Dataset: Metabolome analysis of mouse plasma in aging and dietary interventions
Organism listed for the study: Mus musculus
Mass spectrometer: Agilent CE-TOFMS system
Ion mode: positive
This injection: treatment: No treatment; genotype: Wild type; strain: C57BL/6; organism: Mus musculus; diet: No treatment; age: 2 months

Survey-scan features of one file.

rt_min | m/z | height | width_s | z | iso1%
10.79 | 67.304 | 2.6e3 | 7 | - | -
10.81 | 107.073 | 4.3e3 | 19 | - | -
10.82 | 66.160 | 1.3e4 | 11 | - | -
10.82 | 65.920 | 9.8e3 | 7 | - | -
10.84 | 83.149 | 2.9e3 | 15 | - | -
10.85 | 65.743 | 1.4e4 | 8 | - | -
10.85 | 197.229 | 2.7e3 | 103 | - | -
10.85 | 385.291 | 2.6e3 | 4 | - | -
10.86 | 311.254 | 4.4e3 | 23 | - | -
10.87 | 134.997 | 4.2e3 | 6 | - | -
10.92 | 83.149 | 3.1e3 | 13 | - | -
10.96 | 68.020 | 4.0e3 | 31 | - | -
10.97 | 135.002 | 3.7e3 | 5 | - | -
10.97 | 66.888 | 3.3e3 | 5 | - | -
10.97 | 121.069 | 2.6e3 | 4 | - | -
10.98 | 66.230 | 8.5e3 | 7 | - | -
10.98 | 107.069 | 3.7e3 | 7 | - | -
11.01 | 149.007 | 2.1e4 | 25 | 1 | 5
11.01 | 134.997 | 3.8e3 | 4 | - | -
11.02 | 147.363 | 4.3e3 | 3 | - | -
11.02 | 84.077 | 3.2e3 | 102 | - | -
11.07 | 66.634 | 4.2e3 | 7 | - | -
11.08 | 66.160 | 1.3e4 | 11 | - | -
11.08 | 425.213 | 6.1e3 | 3 | 1 | 30
11.09 | 66.024 | 8.7e3 | 11 | - | -
11.09 | 67.228 | 2.8e3 | 5 | - | -
11.11 | 67.365 | 2.6e3 | 7 | - | -
11.12 | 97.216 | 2.5e3 | 7 | - | -
11.14 | 66.790 | 3.7e3 | 5 | - | -
11.16 | 67.021 | 3.1e3 | 5 | - | -
11.16 | 182.033 | 2.7e3 | 15 | - | -
11.17 | 425.220 | 6.6e3 | 11 | - | -
11.17 | 162.990 | 5.4e3 | 18 | - | -
11.17 | 66.738 | 3.9e3 | 3 | - | -
11.19 | 65.752 | 1.4e4 | 4 | - | -
11.19 | 87.080 | 2.6e3 | 97 | - | -
11.29 | 97.207 | 3.3e3 | 5 | - | -
11.29 | 66.931 | 3.3e3 | 7 | - | -
11.30 | 66.160 | 1.2e4 | 9 | - | -
11.30 | 297.239 | 2.6e3 | 13 | - | -
11.34 | 66.945 | 3.0e3 | 5 | - | -
11.36 | 65.794 | 1.3e4 | 5 | - | -
11.36 | 67.016 | 3.4e3 | 10 | - | -
11.36 | 67.323 | 2.6e3 | 8 | - | -
11.37 | 66.738 | 4.1e3 | 5 | - | -
11.37 | 83.149 | 3.0e3 | 29 | - | -
11.38 | 66.371 | 6.0e3 | 7 | - | -
11.40 | 161.127 | 1.8e4 | 3 | - | -
11.44 | 88.066 | 9.1e3 | 4 | - | -
11.46 | 97.171 | 9.4e3 | 226 | - | -
11.46 | 67.162 | 3.3e3 | 5 | - | -
11.50 | 66.690 | 4.0e3 | 5 | - | -
11.52 | 65.697 | 1.5e4 | 3 | - | -
11.52 | 65.902 | 1.0e4 | 5 | - | -
11.52 | 66.568 | 4.8e3 | 8 | - | -
11.52 | 66.841 | 3.5e3 | 6 | - | -
11.54 | 66.159 | 1.2e4 | 6 | - | -
11.54 | 425.213 | 6.6e3 | 14 | - | -
11.54 | 135.002 | 4.8e3 | 39 | - | -
11.57 | 385.291 | 2.5e3 | 20 | - | -
11.59 | 66.794 | 3.7e3 | 7 | - | -
11.59 | 67.026 | 3.3e3 | 5 | - | -
11.60 | 66.230 | 8.0e3 | 13 | - | -
11.60 | 74.136 | 2.7e3 | 10 | - | -
11.61 | 107.072 | 3.8e3 | 53 | - | -
11.62 | 68.018 | 3.6e3 | 7 | - | -
11.65 | 66.403 | 5.9e3 | 6 | - | -
11.66 | 64.018 | 5.1e3 | 121 | - | -
11.66 | 151.090 | 3.9e3 | 119 | - | -
11.66 | 162.995 | 3.3e3 | 5 | - | -
11.67 | 66.024 | 8.6e3 | 7 | - | -
11.69 | 117.010 | 2.9e3 | 61 | - | -
11.69 | 182.038 | 2.7e3 | 5 | - | -
11.74 | 66.945 | 3.0e3 | 7 | - | -
11.76 | 114.067 | 7.8e3 | 5 | - | -
11.78 | 297.239 | 2.5e3 | 8 | - | -
11.79 | 67.247 | 2.8e3 | 6 | - | -
11.80 | 65.543 | 2.4e4 | 5 | - | -
11.82 | 66.211 | 9.5e3 | 3 | - | -
11.82 | 66.964 | 3.1e3 | 6 | - | -
11.82 | 97.202 | 2.6e3 | 3 | - | -
11.88 | 425.219 | 6.4e3 | 7 | - | -
11.89 | 123.057 | 5.0e3 | 5 | - | -
11.90 | 429.319 | 2.6e3 | 93 | - | -
11.91 | 67.304 | 2.7e3 | 4 | - | -
11.95 | 425.213 | 6.0e3 | 3 | - | -
11.96 | 68.020 | 4.3e3 | 12 | - | -
11.97 | 67.190 | 3.1e3 | 7 | - | -
11.98 | 66.314 | 6.6e3 | 7 | - | -
12.00 | 66.860 | 3.3e3 | 5 | - | -
12.00 | 68.071 | 2.6e3 | 4 | - | -
12.04 | 66.181 | 1.3e4 | 7 | - | -
12.04 | 66.390 | 5.9e3 | 7 | - | -
12.05 | 66.540 | 4.8e3 | 3 | - | -
12.07 | 134.997 | 3.9e3 | 5 | - | -
12.08 | 425.213 | 6.6e3 | 5 | - | -
12.08 | 66.879 | 3.7e3 | 7 | - | -
12.09 | 170.094 | 6.3e3 | 6 | - | -
12.09 | 182.033 | 3.3e3 | 47 | - | -
12.10 | 66.230 | 8.5e3 | 9 | - | -
